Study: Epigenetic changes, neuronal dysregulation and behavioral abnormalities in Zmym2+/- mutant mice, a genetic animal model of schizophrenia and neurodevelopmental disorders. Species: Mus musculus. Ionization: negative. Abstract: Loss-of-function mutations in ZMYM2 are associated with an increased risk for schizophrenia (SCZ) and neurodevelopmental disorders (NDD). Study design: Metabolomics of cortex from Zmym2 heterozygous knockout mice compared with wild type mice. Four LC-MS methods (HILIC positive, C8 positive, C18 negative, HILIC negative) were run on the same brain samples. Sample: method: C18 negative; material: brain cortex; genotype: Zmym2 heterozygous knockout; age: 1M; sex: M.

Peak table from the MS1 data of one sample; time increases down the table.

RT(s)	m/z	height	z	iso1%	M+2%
61	145.050	7.5e5	-	-	-
61	131.035	4.8e5	-	-	-
61	231.967	4.5e5	-	-	-
61	146.082	4.4e5	-	-	-
61	254.080	4.3e5	-	-	-
61	582.189	3.4e5	1	56	-
61	117.019	1.9e6	-	-	-
61	307.034	8.8e5	1	32	-
61	202.072	8.3e5	-	-	-
61	241.012	8.1e5	-	-	-
61	247.994	6.3e5	-	-	-
61	309.112	5.1e5	-	-	-
61	142.998	3.9e5	-	-	-
61	103.004	3.1e5	-	-	-
61	201.038	3.0e6	1	7	-
61	203.082	2.1e6	1	14	-
61	231.931	1.0e6	-	-	-
61	175.024	6.9e5	-	-	-
61	227.017	5.5e5	-	-	-
61	314.980	4.7e5	-	-	-
61	252.979	4.4e5	-	-	-
61	140.012	4.0e5	-	-	-
61	147.045	3.3e5	-	-	-
61	330.117	3.3e5	-	-	-
61	103.040	1.8e6	1	4	-
62	208.983	1.3e6	-	-	-
62	146.983	8.2e5	-	-	-
62	263.008	4.1e5	1	15	-
62	154.928	3.7e5	-	-	-
62	210.007	4.7e5	-	-	-
62	72.993	3.6e5	-	-	-
62	157.011	7.0e5	-	-	-
62	140.986	9.0e5	-	-	-
62	210.991	6.0e5	-	-	-
63	88.988	9.2e5	-	-	-
63	418.128	6.9e5	1	18	-
63	218.982	5.5e5	-	-	-
63	226.986	5.1e5	-	-	-
63	198.991	4.1e5	-	-	-
63	174.002	3.9e5	-	-	-
63	259.004	3.2e5	-	-	-
64	259.129	6.4e5	1	11	-
65	164.957	5.7e5	-	-	-
65	181.947	3.5e5	-	-	-
65	686.141	3.2e5	-	-	-
67	604.069	7.4e5	1	21	-
67	88.988	9.0e5	-	-	-
68	184.007	5.6e5	-	-	-
69	145.050	3.6e5	-	-	-
69	138.980	3.6e5	-	-	-
70	293.114	5.3e5	1	15	-
70	587.029	3.3e5	-	-	-
70	88.988	1.1e6	-	-	-
70	588.074	5.1e5	1	22	6
70	628.055	1.3e6	-	-	-
70	302.533	1.0e6	2	20	-
71	156.012	6.8e5	-	-	-
72	140.986	7.7e5	-	-	-
73	181.050	1.4e6	1	10	-
73	368.999	4.7e5	-	-	-
73	123.045	4.0e5	-	-	-
73	535.036	3.4e5	-	-	-
73	88.988	1.1e6	-	-	-
73	320.978	4.5e5	-	-	-
74	339.992	4.0e5	-	-	-
76	360.970	7.3e5	-	-	-
77	140.986	7.6e5	-	-	-
77	784.149	6.5e5	1	33	11
78	140.986	7.3e5	-	-	-
80	88.988	1.2e6	-	-	-
80	87.925	5.8e5	-	-	-
80	255.088	3.3e5	-	-	-
80	421.136	4.3e5	1	16	-
80	375.131	4.4e5	1	18	-
81	117.056	1.1e6	1	5	-
81	190.054	6.2e5	1	7	6
83	88.988	1.0e6	-	-	-
84	140.986	7.2e5	-	-	-
85	88.988	9.6e5	-	-	-
85	103.920	5.1e5	-	-	-
86	163.986	1.3e6	2	12	-
87	140.986	6.6e5	-	-	-
87	88.988	9.2e5	1	3	-
88	140.986	7.2e5	-	-	-
88	455.097	4.8e5	1	21	5
89	103.920	5.1e5	-	-	-
90	78.959	1.4e6	-	-	-
90	160.040	6.4e5	-	-	-
90	88.988	1.1e6	-	-	-
91	96.968	2.1e6	-	-	-
92	103.920	5.8e5	-	-	-
92	146.962	3.5e5	-	-	-
92	78.959	1.4e6	-	-	-
92	140.986	7.7e5	-	-	-
93	98.956	8.4e5	-	-	-
93	122.976	6.4e5	-	-	-
93	460.175	3.4e5	-	-	-
94	146.962	3.1e5	-	-	-
95	103.920	5.3e5	-	-	-
97	88.988	9.8e5	-	-	-
97	140.986	7.5e5	-	-	-
97	103.920	5.7e5	-	-	-
98	146.962	3.3e5	-	-	-
99	103.920	5.4e5	-	-	-
99	88.988	1.0e6	-	-	-
99	98.956	8.4e5	-	-	-
103	88.988	9.5e5	-	-	-
103	103.920	5.5e5	-	-	-
104	89.024	2.2e6	-	-	-
104	103.920	5.6e5	-	-	-
104	140.986	6.9e5	-	-	-
104	88.988	9.3e5	-	-	-
105	78.959	1.0e6	-	-	-
105	146.962	3.6e5	-	-	-
106	89.024	2.2e6	-	-	-
106	78.959	1.0e6	-	-	-
106	98.956	9.1e5	-	-	-
106	140.986	8.7e5	-	-	-
106	122.976	7.4e5	-	-	-
106	129.976	4.2e5	-	-	-
107	140.986	7.0e5	-	-	-
108	98.956	8.1e5	-	-	-
111	78.959	8.5e5	-	-	-
111	103.920	5.9e5	-	-	-
111	96.967	6.8e5	-	-	-
113	98.956	8.5e5	-	-	-
113	103.920	5.7e5	-	-	-
113	146.962	3.3e5	-	-	-
114	78.959	8.4e5	-	-	-
115	103.920	6.2e5	-	-	-
115	122.976	6.5e5	-	-	-
116	98.956	8.1e5	-	-	-
116	140.986	7.2e5	-	-	-
117	88.988	9.8e5	-	-	-
117	146.962	3.3e5	-	-	-
119	122.976	6.2e5	-	-	-
120	103.920	5.3e5	-	-	-
122	96.967	4.1e5	-	-	-
123	140.986	6.7e5	-	-	-
124	146.962	3.3e5	-	-	-
125	140.986	7.2e5	-	-	-
125	88.988	1.0e6	1	2	-
125	103.920	6.0e5	-	-	-
125	89.024	2.2e6	-	-	-
125	98.956	9.0e5	-	-	-
125	87.925	6.4e5	-	-	-
127	103.920	6.1e5	-	-	-
128	96.967	3.8e5	-	-	-
128	122.976	6.9e5	-	-	-
128	146.962	3.6e5	-	-	-
130	78.959	6.6e5	-	-	-
131	146.962	3.4e5	-	-	-
131	98.956	8.4e5	-	-	-
132	88.988	9.5e5	1	2	-
132	78.959	6.5e5	-	-	-
137	98.956	8.8e5	-	-	-
137	103.920	6.4e5	-	-	-
137	78.959	6.1e5	-	-	-
137	146.962	3.8e5	-	-	-
138	112.986	1.0e6	-	-	-
138	98.956	9.5e5	-	-	-
138	140.986	7.3e5	-	-	-
138	78.959	6.3e5	-	-	-
138	118.942	3.3e5	-	-	-
140	87.925	6.4e5	-	-	-
140	88.988	1.0e6	-	-	-
140	140.986	7.8e5	-	-	-
140	103.920	6.6e5	-	-	-
140	248.973	4.7e5	-	-	-
140	129.976	4.4e5	-	-	-
140	146.962	3.7e5	-	-	-
142	146.962	3.3e5	-	-	-
142	87.925	5.5e5	-	-	-
143	122.976	6.4e5	-	-	-
146	122.976	6.6e5	-	-	-
148	98.956	8.9e5	-	-	-
148	103.920	6.1e5	-	-	-
151	146.962	3.4e5	-	-	-
152	87.925	6.1e5	-	-	-
152	140.986	7.3e5	-	-	-
152	122.976	6.5e5	-	-	-
152	103.920	6.4e5	-	-	-
153	122.976	6.5e5	-	-	-
153	103.920	5.9e5	-	-	-
155	146.962	3.9e5	-	-	-
155	140.986	7.3e5	-	-	-
155	87.925	5.6e5	-	-	-
155	122.976	6.2e5	-	-	-
156	88.988	9.8e5	-	-	-
158	98.956	9.1e5	-	-	-
158	122.976	6.8e5	-	-	-
158	87.925	6.2e5	-	-	-
158	103.920	6.2e5	-	-	-
158	129.976	4.2e5	-	-	-
158	88.988	9.9e5	-	-	-
160	89.024	2.0e6	-	-	-
160	88.988	1.0e6	-	-	-
161	146.962	3.9e5	-	-	-
161	140.986	7.2e5	-	-	-
162	122.976	6.8e5	-	-	-
162	87.925	5.7e5	-	-	-
162	78.959	4.9e5	-	-	-
162	129.976	4.1e5	-	-	-
165	98.956	8.4e5	-	-	-
165	129.976	3.4e5	-	-	-
166	146.962	3.3e5	-	-	-
166	140.986	6.4e5	-	-	-
168	140.986	7.0e5	-	-	-
168	146.962	3.5e5	-	-	-
168	89.024	2.0e6	-	-	-
169	103.920	6.1e5	-	-	-
169	88.988	9.8e5	-	-	-
169	140.986	7.3e5	-	-	-
169	78.959	4.7e5	-	-	-
169	129.976	4.0e5	-	-	-
170	98.956	8.6e5	-	-	-
171	88.988	9.7e5	-	-	-
173	146.962	3.7e5	-	-	-
174	88.988	9.7e5	-	-	-
174	140.986	7.4e5	-	-	-
174	89.024	1.9e6	-	-	-
175	103.920	5.7e5	-	-	-
176	458.160	3.3e5	1	21	-
176	87.925	6.2e5	-	-	-
176	88.988	9.6e5	-	-	-
176	103.920	5.8e5	-	-	-
176	180.912	5.3e5	-	-	-
178	98.956	7.9e5	-	-	-
178	103.920	5.8e5	-	-	-
179	103.920	5.5e5	-	-	-
179	146.962	3.5e5	-	-	-
179	140.986	7.4e5	-	-	-
181	103.920	6.2e5	-	-	-
181	129.976	4.3e5	-	-	-
181	89.024	2.0e6	-	-	-
183	88.988	1.0e6	-	-	-
183	98.956	9.5e5	-	-	-
183	140.986	7.7e5	-	-	-
183	129.976	4.4e5	-	-	-
183	117.019	3.5e5	-	-	-
184	103.920	6.5e5	-	-	-
186	103.920	5.9e5	-	-	-
188	146.962	3.3e5	-	-	-
188	88.988	9.9e5	-	-	-
188	140.986	7.4e5	-	-	-
189	140.986	7.2e5	-	-	-
191	129.976	4.2e5	-	-	-
191	103.920	6.4e5	-	-	-
191	87.925	6.2e5	-	-	-
193	140.986	7.0e5	-	-	-
193	87.925	6.5e5	-	-	-
193	103.920	6.5e5	-	-	-
193	78.959	4.3e5	-	-	-
193	129.976	4.2e5	-	-	-
193	146.962	3.5e5	-	-	-
195	88.988	1.1e6	-	-	-
195	98.956	9.3e5	-	-	-
195	122.976	7.0e5	-	-	-
195	140.986	7.6e5	-	-	-
197	78.959	3.9e5	-	-	-
197	146.962	3.7e5	-	-	-
197	98.956	9.4e5	-	-	-
197	88.988	1.1e6	-	-	-
198	146.962	3.6e5	-	-	-
199	98.956	8.8e5	-	-	-
199	103.920	5.9e5	-	-	-
201	140.986	6.7e5	-	-	-
201	98.956	8.7e5	-	-	-
202	103.920	5.8e5	-	-	-
203	88.988	9.8e5	-	-	-
203	98.956	8.5e5	-	-	-
203	87.925	5.8e5	-	-	-
204	98.956	8.3e5	-	-	-
205	129.976	3.5e5	-	-	-
205	122.976	6.4e5	-	-	-
205	103.920	5.6e5	-	-	-
205	87.925	5.5e5	-	-	-
206	140.986	7.1e5	-	-	-
208	122.976	6.6e5	-	-	-
209	98.956	8.8e5	-	-	-
209	103.920	5.9e5	-	-	-
209	146.962	3.7e5	-	-	-
209	88.988	1.0e6	-	-	-
209	140.986	7.2e5	-	-	-
209	117.019	3.4e5	-	-	-
210	87.925	5.9e5	-	-	-
210	129.976	4.0e5	-	-	-
210	140.986	7.4e5	-	-	-
211	103.920	6.1e5	-	-	-
211	87.925	5.7e5	-	-	-
212	122.976	6.5e5	-	-	-
212	146.962	3.5e5	-	-	-
213	98.956	9.0e5	-	-	-
213	103.920	6.0e5	-	-	-
213	129.976	3.9e5	-	-	-
216	103.920	5.6e5	-	-	-
216	146.962	3.2e5	-	-	-
217	88.988	9.2e5	-	-	-
218	146.962	3.2e5	-	-	-
219	103.920	6.2e5	-	-	-
220	140.986	7.3e5	-	-	-
221	98.956	8.9e5	-	-	-
222	122.976	6.4e5	-	-	-
222	146.962	3.6e5	-	-	-
222	78.959	3.6e5	-	-	-
223	88.988	1.0e6	-	-	-
223	140.986	7.4e5	-	-	-
223	103.920	6.2e5	-	-	-
224	87.925	6.2e5	-	-	-
225	112.986	1.1e6	-	-	-
225	140.986	7.4e5	1	3	-
225	122.976	6.7e5	-	-	-
226	88.988	9.9e5	-	-	-
226	98.956	9.1e5	-	-	-
226	129.976	4.3e5	-	-	-
226	146.962	3.8e5	-	-	-
229	98.956	9.4e5	-	-	-
229	122.976	6.4e5	-	-	-
229	103.920	6.4e5	-	-	-
229	87.925	6.2e5	-	-	-
229	164.947	3.9e5	-	-	-
232	88.988	1.0e6	-	-	-
232	140.986	7.5e5	-	-	-
232	208.937	4.5e5	-	-	-
232	146.962	3.4e5	-	-	-
233	103.920	6.2e5	-	-	-
234	88.988	1.0e6	-	-	-
234	98.956	9.6e5	-	-	-
234	122.976	7.1e5	-	-	-
234	103.920	6.8e5	-	-	-
234	87.925	6.6e5	-	-	-
234	146.962	3.8e5	-	-	-
234	129.976	4.4e5	-	-	-
235	103.920	6.8e5	-	-	-
235	117.019	3.7e5	-	-	-
235	146.962	3.6e5	-	-	-
237	103.920	6.3e5	-	-	-
237	146.962	3.7e5	-	-	-
238	140.986	7.2e5	-	-	-
240	146.962	3.8e5	-	-	-
242	88.988	9.8e5	-	-	-
242	140.986	7.8e5	1	3	-
242	146.962	3.6e5	-	-	-
243	103.920	5.7e5	-	-	-
244	98.956	9.2e5	-	-	-
244	140.986	7.9e5	-	-	-
244	103.920	6.3e5	-	-	-
244	129.976	4.2e5	-	-	-
245	88.988	1.0e6	-	-	-
246	140.986	7.6e5	-	-	-
247	122.976	6.9e5	-	-	-
247	146.962	3.8e5	-	-	-
247	112.986	1.1e6	-	-	-
247	88.988	1.0e6	-	-	-
247	103.920	6.9e5	-	-	-
247	129.976	4.2e5	-	-	-
250	98.956	9.3e5	-	-	-
251	88.988	9.7e5	-	-	-
252	98.956	8.9e5	-	-	-
253	140.986	7.5e5	-	-	-
253	103.920	5.8e5	-	-	-
253	146.962	3.5e5	-	-	-
254	88.988	9.9e5	-	-	-
255	140.986	6.8e5	-	-	-
256	146.962	3.3e5	-	-	-
256	122.976	6.4e5	-	-	-
257	88.988	9.3e5	-	-	-
257	103.920	5.9e5	-	-	-
257	98.956	9.0e5	-	-	-
257	140.986	7.3e5	-	-	-
258	88.988	9.3e5	-	-	-
258	98.956	8.8e5	-	-	-
258	103.920	5.7e5	-	-	-
258	129.976	3.7e5	-	-	-
260	98.956	9.1e5	-	-	-
260	140.986	7.1e5	-	-	-
260	103.920	5.9e5	-	-	-
260	146.962	4.0e5	-	-	-
260	181.937	3.6e5	-	-	-
260	118.942	3.4e5	-	-	-
263	89.024	2.0e6	-	-	-
263	88.988	1.0e6	-	-	-
263	129.976	4.1e5	-	-	-
263	146.962	3.4e5	-	-	-
265	146.962	3.4e5	-	-	-
268	146.962	3.5e5	-	-	-
268	89.024	1.9e6	-	-	-
268	140.986	7.6e5	-	-	-
268	87.925	6.4e5	-	-	-
268	129.976	4.5e5	-	-	-
268	117.019	3.7e5	-	-	-
271	146.962	3.3e5	-	-	-
272	103.920	6.1e5	-	-	-
272	88.988	1.0e6	-	-	-
272	140.986	7.3e5	-	-	-
272	122.976	7.5e5	-	-	-
272	129.976	4.2e5	-	-	-
272	117.019	3.3e5	1	7	-
273	146.962	4.0e5	-	-	-
273	98.956	8.6e5	-	-	-
